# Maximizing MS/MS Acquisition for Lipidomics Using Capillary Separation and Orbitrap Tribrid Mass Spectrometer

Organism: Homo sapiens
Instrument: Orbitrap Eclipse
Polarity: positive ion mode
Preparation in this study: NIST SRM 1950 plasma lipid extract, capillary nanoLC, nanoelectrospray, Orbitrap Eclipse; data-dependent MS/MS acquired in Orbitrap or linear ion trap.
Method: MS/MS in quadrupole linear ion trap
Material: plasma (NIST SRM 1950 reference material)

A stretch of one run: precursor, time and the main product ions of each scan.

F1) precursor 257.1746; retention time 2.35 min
54.9770,24; 56.9760,50; 69.1000,25; 71.0511,24; 82.9680,23; 85.0690,12; 95.0890,29; 99.0950,18; 108.0451,100; 109.0101,15; 111.0170,14; 122.0231,38; 136.0051,52; 142.0411,26; 183.1451,24; 187.1430,18; 197.0390,13; 199.0131,19; 201.0111,18; 211.0311,24; 229.1511,12; 239.0540,23.

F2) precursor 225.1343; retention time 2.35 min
54.9541,100; 56.9431,5; 69.0300,5; 79.0641,10; 81.0390,31; 95.1311,5; 105.0841,38; 109.1401,6; 147.0410,8.

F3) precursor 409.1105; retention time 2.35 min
56.9570,10; 64.9920,14; 70.9720,12; 85.0660,21; 90.9330,26; 105.0301,13; 121.0020,12; 123.1131,15; 180.8220,10; 196.0020,9; 198.9360,11; 228.8250,28; 229.2051,18; 233.0041,19; 239.0060,9; 243.2430,11; 246.9561,14; 251.8260,10; 270.9310,100; 349.0540,18; 373.2851,14; 390.8921,23.

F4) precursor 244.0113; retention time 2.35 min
54.9450,22; 58.0531,6; 69.0490,55; 73.0960,11; 82.9990,16; 97.0250,15; 98.9700,5; 109.0690,19; 111.0400,15; 115.0400,100; 129.0780,9; 133.9451,5; 149.9700,6; 150.8860,7; 161.8530,19; 164.0490,8; 168.8910,7; 204.0441,7; 211.0280,17; 215.8501,6; 218.0381,12; 229.1870,5.

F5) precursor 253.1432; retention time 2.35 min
56.9060,69; 58.9840,17; 67.0110,19; 68.9510,28; 71.0481,20; 81.0311,27; 83.0350,31; 85.0290,23; 95.0291,36; 97.0250,51; 98.9270,100; 107.0820,20; 108.9981,27; 111.0960,17; 123.0140,40; 137.0750,31; 141.0801,85; 179.0890,40; 195.1680,16; 197.0070,90; 228.9441,19; 235.2311,23.

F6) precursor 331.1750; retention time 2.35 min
55.0090,6; 72.9291,9; 91.1231,9; 91.9900,5; 98.9830,100; 100.9811,5; 108.0021,48; 160.9360,4; 174.9010,5; 176.8191,9; 215.0040,5; 229.0560,5; 258.9620,6; 270.9860,7; 331.1780,31.

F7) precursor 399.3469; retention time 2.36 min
57.0560,63; 71.0011,63; 71.9671,19; 84.1100,17; 85.0400,98; 88.0900,37; 101.0630,100; 101.9570,25; 111.0090,65; 113.1080,14; 128.9931,75; 130.0660,18; 142.0590,16; 187.2130,12; 198.9970,41; 211.0110,13; 213.0290,26; 240.9420,13; 259.0661,64; 281.0160,14; 300.1511,23; 347.1930,15.

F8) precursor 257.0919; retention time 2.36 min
56.9570,50; 69.0820,24; 83.0170,13; 85.0080,14; 89.0390,14; 95.0650,29; 97.0220,20; 108.0971,100; 121.1400,13; 122.0520,18; 134.0180,13; 136.1530,34; 137.0230,14; 141.1320,18; 142.1110,26; 144.9401,13; 159.1260,16; 161.0310,15; 169.1121,14; 175.1570,13; 183.0980,20; 210.9760,15.

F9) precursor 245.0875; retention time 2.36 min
54.9551,67; 55.9390,26; 69.0090,14; 72.9220,14; 83.0650,50; 83.9990,40; 99.1070,86; 115.0330,16; 133.0840,14; 144.9460,82; 148.9700,17; 160.9480,88; 162.9241,100; 171.1260,15; 178.9041,17; 204.0820,93; 214.8961,21; 216.9680,62; 218.9840,18; 221.8990,68; 222.2351,38; 227.1071,19.

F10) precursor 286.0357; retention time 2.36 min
56.9191,57; 70.9460,25; 87.8771,32; 99.1221,40; 99.9311,22; 111.0670,21; 133.0131,18; 142.0381,20; 143.0151,27; 143.9531,36; 144.9130,56; 152.9560,20; 161.0011,60; 213.7901,16; 216.8971,33; 219.0500,100; 233.1751,22; 241.0721,20; 245.0401,40; 262.8541,34; 268.0530,21; 271.1080,19.

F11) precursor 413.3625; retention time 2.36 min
57.0021,29; 71.0550,92; 85.0460,39; 86.9991,22; 100.0330,17; 100.9870,45; 110.9390,48; 129.0240,83; 137.0950,15; 147.0720,31; 153.8040,17; 163.0151,26; 171.0531,35; 189.1370,41; 210.0441,37; 280.9110,23; 301.1880,100; 305.3710,16; 325.1530,17; 354.1581,19; 385.2510,19; 395.0140,16.

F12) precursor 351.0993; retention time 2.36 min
56.8890,8; 58.9540,15; 82.9531,6; 93.0181,6; 95.0251,7; 97.0321,8; 101.0571,71; 171.0110,7; 171.9511,7; 179.0831,7; 184.8441,8; 207.1590,7; 210.0440,13; 217.0991,11; 228.0840,100; 230.7341,6; 249.2140,6; 273.0311,13; 288.7361,6; 304.9861,11; 306.3020,7; 333.0610,7.

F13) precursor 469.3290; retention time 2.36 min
73.0060,38; 114.0520,37; 142.0570,97; 195.8901,42; 210.2481,100; 227.0840,57; 228.2110,96; 229.1001,42; 239.8760,42; 283.2090,37; 322.9340,36; 329.2361,39; 330.2020,56; 351.9870,52; 358.8321,60; 394.2771,53; 397.4740,46; 411.3391,60; 427.0250,36; 433.0170,38; 452.2730,38; 466.1150,37.

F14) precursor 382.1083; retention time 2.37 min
58.9130,22; 86.9830,14; 90.9920,10; 101.0561,10; 142.1041,15; 164.0900,16; 177.2141,8; 196.9971,25; 210.1180,14; 240.9020,100; 258.9140,28; 259.2721,8; 266.1691,7; 270.8281,7; 327.2251,9; 332.8481,13; 335.7020,8; 342.0380,7; 343.2630,9; 353.8641,13; 359.0630,7; 364.3280,6.

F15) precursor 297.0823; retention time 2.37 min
54.9531,19; 56.9160,19; 68.9890,19; 73.0640,43; 74.0801,14; 80.9390,17; 83.0510,18; 87.1060,14; 88.0500,12; 91.1241,12; 99.0470,29; 181.0591,15; 193.0471,13; 195.0361,14; 220.2770,13; 225.9771,55; 227.0201,48; 228.0680,100; 251.9230,16; 280.0201,22; 282.1001,27; 284.0061,19.

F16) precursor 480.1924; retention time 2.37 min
148.9041,30; 149.9090,23; 221.1701,49; 222.1020,21; 223.1001,55; 225.0471,34; 227.0381,69; 228.8960,20; 237.0460,25; 239.1430,83; 239.8841,26; 241.0410,100; 243.0651,24; 297.1620,38; 299.2450,28; 300.9010,46; 356.9010,37; 373.1510,77; 378.0460,26; 387.8701,28; 445.3311,28; 451.8651,30.

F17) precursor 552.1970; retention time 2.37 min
148.9680,25; 151.0950,9; 166.9460,24; 221.0551,71; 222.0341,17; 223.0580,56; 225.0571,38; 225.9550,11; 226.8951,35; 239.0491,100; 239.9400,49; 241.0220,69; 283.0860,8; 295.2021,25; 296.2090,10; 297.1260,42; 298.9860,24; 300.1460,13; 301.0490,31; 369.0100,16; 371.1090,50; 450.3470,8.

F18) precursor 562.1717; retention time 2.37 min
124.1681,31; 169.1021,30; 173.9551,38; 199.8261,32; 269.0090,40; 275.9030,70; 308.1121,48; 329.1010,88; 370.7960,40; 403.9160,42; 413.9281,100; 414.8560,31; 416.0970,30; 443.0630,30; 457.0530,96; 463.3000,62; 498.0311,35; 516.0470,32; 524.2400,42; 526.3840,37; 532.3591,48; 544.5740,31.

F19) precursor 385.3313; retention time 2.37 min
73.0720,17; 91.1040,13; 98.9911,12; 149.0390,21; 166.9760,16; 221.0520,36; 225.0190,100; 227.0760,17; 239.0141,46; 281.0140,5; 295.1541,17; 298.9700,27.

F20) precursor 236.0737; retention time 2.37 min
56.9531,17; 58.0000,7; 76.9680,12; 95.0201,43; 104.0820,8; 104.9781,10; 140.8990,52; 179.0830,8; 180.1081,15; 219.0410,100.

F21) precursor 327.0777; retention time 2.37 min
56.9810,10; 73.0380,10; 91.0030,9; 98.9911,32; 167.0051,6; 221.0461,85; 224.9921,24; 230.0130,5; 232.9951,5; 234.0340,6; 238.9670,100.

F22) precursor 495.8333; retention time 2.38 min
114.0001,33; 166.8601,47; 185.2080,33; 210.1930,29; 255.1900,30; 274.1771,37; 326.8720,50; 335.9931,32; 355.7910,40; 360.9091,45; 361.3491,29; 366.9301,48; 409.1511,31; 409.8520,35; 412.3270,34; 424.8981,31; 426.1960,37; 429.0141,46; 451.0811,49; 477.4151,30; 478.6581,100; 479.0260,100.

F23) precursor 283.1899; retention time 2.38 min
54.9650,11; 88.1080,36; 142.0331,100.

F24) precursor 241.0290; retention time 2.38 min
54.9710,22; 57.0810,54; 70.9861,16; 86.0440,67; 87.9800,31; 96.0640,19; 98.0910,20; 109.0160,18; 114.0460,25; 126.0471,77; 140.1520,17; 157.9280,100; 159.9221,52; 176.1130,41; 184.1431,20; 189.0780,22; 198.0200,32; 200.2300,21; 214.0460,24; 216.0920,93; 224.0870,19; 225.1010,21.

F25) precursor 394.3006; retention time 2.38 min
73.0871,24; 95.1050,24; 123.0590,40; 142.1390,29; 146.8920,34; 149.8180,29; 154.9460,24; 185.2221,22; 195.0780,31; 202.1400,26; 203.9360,25; 227.0900,34; 229.7501,27; 235.1791,29; 262.1210,27; 271.1270,34; 275.9411,30; 281.2910,100; 314.1700,27; 334.0920,35; 349.2460,24; 377.2771,34.

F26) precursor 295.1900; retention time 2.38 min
56.9631,6; 58.9490,7; 73.0100,27; 73.9351,10; 86.9170,10; 90.9911,26; 92.0500,9; 225.0060,53; 226.0271,100; 226.9780,13; 227.9891,14.

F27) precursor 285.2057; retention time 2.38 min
54.9600,26; 56.9790,40; 62.9250,35; 71.0360,28; 83.0271,21; 84.9400,23; 88.0191,44; 89.0850,26; 95.0760,18; 97.1221,12; 99.0950,80; 109.0190,18; 123.0610,20; 124.9660,14; 142.1750,49; 143.0791,94; 144.0310,100; 159.9210,72; 161.0801,22; 227.0291,13; 267.0360,24; 268.9191,57.

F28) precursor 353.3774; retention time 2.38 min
57.0020,73; 58.9861,28; 68.8790,39; 83.0670,20; 85.0010,19; 91.1010,9; 99.0570,100; 99.9760,50; 100.9390,19; 111.0700,27; 142.1300,10; 148.9590,11; 170.9110,10; 211.9950,17; 277.2800,9; 293.1470,11; 295.1580,13; 299.2080,13; 317.2130,26; 323.0921,10; 325.0370,12; 335.0001,9.

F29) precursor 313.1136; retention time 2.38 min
54.8980,72; 81.0061,37; 91.0120,100; 92.0630,60; 99.0421,11; 148.8970,41; 149.8960,31; 153.0550,4; 225.1590,82.

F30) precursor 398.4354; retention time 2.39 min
56.9180,100; 59.0001,40; 69.0201,51; 70.8790,87; 95.0970,28; 96.1120,22; 100.0701,76; 104.1150,22; 110.9250,25; 132.8770,43; 159.1350,43; 167.0530,20; 195.9390,22; 208.0261,34; 226.1920,38; 239.1790,33; 276.7570,41; 284.8640,28; 300.8380,22; 307.9930,30; 311.1541,39; 362.9990,46.

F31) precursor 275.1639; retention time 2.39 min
44.9320,49; 56.9000,34; 67.0220,36; 71.0141,90; 80.9871,30; 105.1210,82; 106.9511,44; 109.0380,60; 113.0200,35; 121.0940,30; 123.0941,82; 134.0721,27; 135.0890,56; 137.0330,37; 146.9861,41; 156.0910,31; 163.0171,50; 171.0351,33; 203.0040,31; 216.9430,26; 256.8420,27; 257.2430,100.

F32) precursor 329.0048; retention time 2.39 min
56.9411,7; 90.9700,100; 98.8960,35; 139.9561,4; 148.9940,38; 154.9331,5; 176.1270,8; 189.1601,6; 220.9970,18; 223.0910,8; 226.8301,6; 240.9120,10; 241.2540,9; 245.8540,4; 260.8090,6; 267.9211,4; 294.9760,4.

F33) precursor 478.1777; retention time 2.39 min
73.0930,25; 90.9510,20; 149.0220,56; 151.0100,22; 166.9691,63; 168.9760,25; 221.0610,49; 222.1001,26; 223.0860,57; 224.9680,67; 226.0870,26; 227.0370,79; 239.0701,82; 240.0260,46; 241.0900,81; 295.1490,38; 296.1210,26; 297.1390,82; 298.9920,46; 299.9570,31; 301.1130,80; 371.0960,100.

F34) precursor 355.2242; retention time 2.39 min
72.9560,59; 91.0411,60; 268.8960,18; 284.9920,100.

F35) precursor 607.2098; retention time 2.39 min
149.0230,38; 149.8780,22; 151.0090,23; 167.0310,56; 221.0060,100; 222.1581,31; 225.0000,81; 226.1530,43; 227.0351,30; 239.1640,66; 239.8800,33; 296.0650,37; 298.9241,30; 300.1130,23; 316.8911,26; 342.2130,19; 369.8921,26; 418.1641,21; 449.5190,40; 470.2881,21; 530.9550,23; 578.2380,29.

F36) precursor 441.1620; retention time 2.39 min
99.0320,100; 352.0521,46.

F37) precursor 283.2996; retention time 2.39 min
54.9631,10; 88.0950,36; 142.0921,100.

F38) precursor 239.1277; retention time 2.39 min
54.9420,10; 56.9540,23; 59.0451,8; 71.0200,10; 72.9380,31; 80.9560,13; 83.0891,11; 85.0130,9; 89.1270,31; 95.0760,18; 97.0790,11; 104.9960,37; 107.1300,7; 108.9830,22; 123.0670,24; 133.0721,16; 136.9720,7; 160.9760,10; 162.9710,19; 192.9270,11; 210.8621,9; 221.0860,100.

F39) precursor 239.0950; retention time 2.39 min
56.9941,20; 73.0151,20; 80.8880,18; 90.9061,88; 91.9560,20; 94.8670,79; 96.0080,18; 102.8910,34; 123.0101,32; 124.1041,26; 126.1150,36; 135.0230,20; 140.0120,20; 147.0141,18; 158.0001,50; 183.9120,18; 193.7690,20; 197.8870,24; 211.1670,28; 211.9940,31; 221.7420,100; 222.1550,81.

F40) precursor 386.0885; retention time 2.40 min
72.9690,24; 91.0650,20; 99.0960,28; 100.0920,16; 148.9120,24; 166.9070,19; 219.0910,57; 221.1800,20; 222.0381,31; 225.1090,96; 226.0161,100; 226.9460,18; 227.9340,14; 239.0090,32; 240.0830,47; 244.9471,62; 262.8110,23; 263.1680,34; 296.0990,30; 299.0050,20; 299.7270,16; 300.1860,14.

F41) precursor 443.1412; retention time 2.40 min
56.9040,6; 71.0380,12; 121.1030,5; 139.0960,13; 185.0681,26; 203.1100,100; 239.0600,5; 240.0661,6.

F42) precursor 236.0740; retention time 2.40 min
56.9851,94; 58.9970,56; 87.0320,32; 91.0901,47; 95.1081,56; 118.9390,34; 121.9770,73; 124.0571,29; 130.1131,25; 137.1321,44; 150.9721,30; 161.0170,44; 164.0291,80; 167.9650,25; 177.8011,26; 180.0131,33; 182.2200,77; 195.9601,25; 209.9420,100; 211.8150,24; 220.2151,43; 221.1711,28.

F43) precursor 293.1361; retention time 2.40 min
56.9471,9; 81.0800,8; 95.0540,5; 101.1340,100; 109.1050,4; 121.0890,7; 123.0970,12; 137.0651,7; 148.9470,11; 173.1090,4; 181.1760,6; 247.2041,5; 275.1120,5.

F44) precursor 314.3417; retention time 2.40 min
54.9240,79; 56.9271,4; 81.0311,43; 91.0090,80; 92.0731,49; 99.0570,10; 148.9671,35; 150.0280,23; 153.1180,5; 225.1911,100.

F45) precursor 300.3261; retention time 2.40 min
54.9850,41; 56.9081,100; 67.0451,23; 82.9980,33; 84.9630,46; 86.0981,24; 88.0051,21; 89.0410,42; 95.0810,51; 99.0470,22; 111.1111,35; 123.0741,42; 166.1030,18; 176.9521,32; 181.0780,18; 185.1361,18; 241.0120,23; 247.0540,25; 258.7211,24; 264.7891,30; 282.0500,72; 283.0341,21.

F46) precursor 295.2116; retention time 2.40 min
57.0100,6; 73.0380,23; 91.0510,23; 225.0500,100; 227.0320,16.

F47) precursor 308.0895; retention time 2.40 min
56.9550,59; 58.9860,36; 73.0450,7; 80.9300,20; 89.0341,15; 90.9120,26; 94.9550,7; 100.9990,100; 115.1280,12; 121.1110,47; 122.0380,23; 129.1090,32; 133.0210,12; 141.9300,11; 166.9930,11; 173.0890,8; 235.7371,15; 249.0450,11; 270.2020,9; 272.8180,8; 282.9770,8; 284.9891,15.

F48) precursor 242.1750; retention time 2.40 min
69.0141,29; 80.9620,15; 85.9680,73; 88.0630,21; 108.0800,15; 109.0700,16; 123.9851,21; 126.0131,69; 157.9430,100; 158.9410,15; 159.8170,18; 160.1950,15; 175.9060,49; 186.2131,20; 197.1771,23; 198.1210,35; 200.1010,49; 213.9601,71; 216.0060,67; 224.1701,30; 225.1730,22; 233.7631,16.

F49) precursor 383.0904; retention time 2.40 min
56.9990,16; 91.0770,16; 105.9201,17; 119.0201,14; 133.1671,14; 163.8911,22; 179.0460,22; 181.2120,17; 198.0280,20; 215.9650,23; 241.0121,15; 242.0641,100; 247.0040,25; 257.1690,18; 259.7780,18; 260.1670,14; 280.7581,20; 286.7350,17; 314.9621,21; 327.0720,45; 355.0511,21; 365.1080,28.

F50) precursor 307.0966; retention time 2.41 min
56.9491,15; 58.9720,100; 91.0581,5; 95.0240,5; 117.1220,8; 122.9620,13; 291.1000,6.

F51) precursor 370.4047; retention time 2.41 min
57.0170,10; 69.0060,6; 70.9870,6; 73.0170,11; 91.0380,5; 149.0510,77; 149.9770,50; 166.9910,67; 167.9711,31; 225.0230,5; 282.0640,16; 284.1331,8; 299.0040,30; 299.9580,100; 326.8920,4; 328.0251,24.

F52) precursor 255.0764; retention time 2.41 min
54.9800,27; 56.8890,100; 68.9730,57; 71.0351,29; 81.0491,19; 82.9941,34; 85.0370,24; 95.1021,32; 97.0851,35; 99.0330,30; 111.0101,36; 113.9770,24; 121.1300,23; 123.1140,27; 125.1190,19; 135.1160,20; 142.0870,21; 195.0201,24; 199.0221,26; 209.0850,20; 226.9950,21; 237.1350,37.

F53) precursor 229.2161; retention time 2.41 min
57.0070,8; 67.0450,5; 69.0411,20; 70.9700,6; 73.0040,6; 83.0700,8; 93.1300,7; 95.0950,8; 97.0770,4; 100.1040,74; 105.1020,7; 108.0830,100; 113.9451,5; 115.0360,14; 122.9700,5; 140.9490,5; 150.9740,10; 211.1301,4.

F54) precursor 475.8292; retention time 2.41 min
72.9760,13; 90.9891,11; 149.0000,54; 166.9821,49; 221.1131,66; 225.0181,84; 226.9570,10; 238.9710,100; 281.0530,13; 295.0721,81; 298.9791,85; 312.9970,10; 355.0250,13; 369.0680,77.

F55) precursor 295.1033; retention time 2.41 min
56.9181,50; 68.9660,27; 70.0601,17; 73.0070,23; 74.0731,21; 80.9720,18; 85.1141,16; 91.0150,25; 92.1280,20; 92.9760,19; 98.0291,15; 98.9671,35; 110.8801,16; 166.8490,16; 221.0690,15; 225.9421,68; 227.0390,90; 227.9590,100; 228.9261,24; 230.1380,26; 281.7831,15; 282.0850,26.

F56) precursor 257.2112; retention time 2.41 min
56.9701,53; 69.0300,32; 70.9950,17; 81.0020,11; 82.9821,14; 85.0700,17; 89.0150,14; 95.0610,15; 97.0180,23; 108.0061,100; 109.0961,14; 121.9901,14; 136.0571,57; 142.1460,24; 142.9970,13; 157.1051,12; 175.0401,12; 183.0140,23; 198.9541,16; 211.1140,12; 215.0220,17; 239.1140,41.

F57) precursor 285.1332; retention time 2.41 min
54.9041,33; 56.8981,53; 68.8860,24; 71.0001,32; 84.9740,32; 95.0890,22; 98.9710,66; 107.0960,29; 109.1161,35; 124.9600,27; 142.0730,23; 143.0130,25; 143.9771,25; 159.8890,50; 161.0190,29; 177.1300,27; 183.0271,32; 211.1161,21; 249.2330,25; 267.1141,31; 268.9550,100; 271.0081,42.

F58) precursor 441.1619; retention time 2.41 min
56.9190,15; 58.9401,40; 83.1110,17; 98.9930,100; 100.0430,74; 117.0880,14; 128.8351,15; 141.9810,19; 147.0080,13; 175.1241,14; 185.0891,16; 287.0970,23; 297.1021,17; 312.8540,13; 316.0961,21; 335.2350,28; 352.1571,20; 353.1880,17; 371.7861,21; 396.0951,18; 407.2060,17; 424.2470,25.

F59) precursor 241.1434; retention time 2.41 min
42.9450,22; 54.9500,46; 56.9841,94; 69.0900,52; 71.0151,27; 83.0940,62; 85.0720,23; 94.9941,38; 97.1340,34; 105.0550,27; 107.1450,31; 109.1230,30; 111.0840,38; 121.0650,33; 123.0090,23; 135.0050,39; 157.0500,32; 184.9900,29; 195.1591,29; 197.0291,100; 213.0110,58; 223.1980,38.

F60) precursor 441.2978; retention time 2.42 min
99.0930,100; 352.0640,41.

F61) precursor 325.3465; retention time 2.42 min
57.0210,100; 59.0570,22; 68.9920,82; 71.0720,57; 81.0110,33; 83.0320,81; 84.9941,69; 95.0071,36; 97.0960,33; 121.0370,43; 123.0600,35; 137.0790,29; 151.0850,19; 159.1280,19; 162.9941,26; 176.9491,16; 214.8311,16; 223.1531,20; 233.0981,18; 245.2811,16; 251.1991,21; 307.2670,16.

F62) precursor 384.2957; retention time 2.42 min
56.9510,30; 58.9321,100; 85.1200,20; 95.0130,36; 98.9130,18; 100.0670,12; 111.1480,22; 117.1081,63; 127.8301,13; 136.9880,11; 175.1080,28; 206.1850,25; 221.1061,19; 232.1780,12; 237.1651,12; 242.9230,43; 252.9671,13; 278.1320,14; 284.1420,13; 311.1650,12; 323.3460,12; 349.1311,31.

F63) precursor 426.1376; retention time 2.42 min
56.9530,9; 71.0540,13; 121.0591,11; 139.1210,28; 185.1060,24; 203.1470,100.
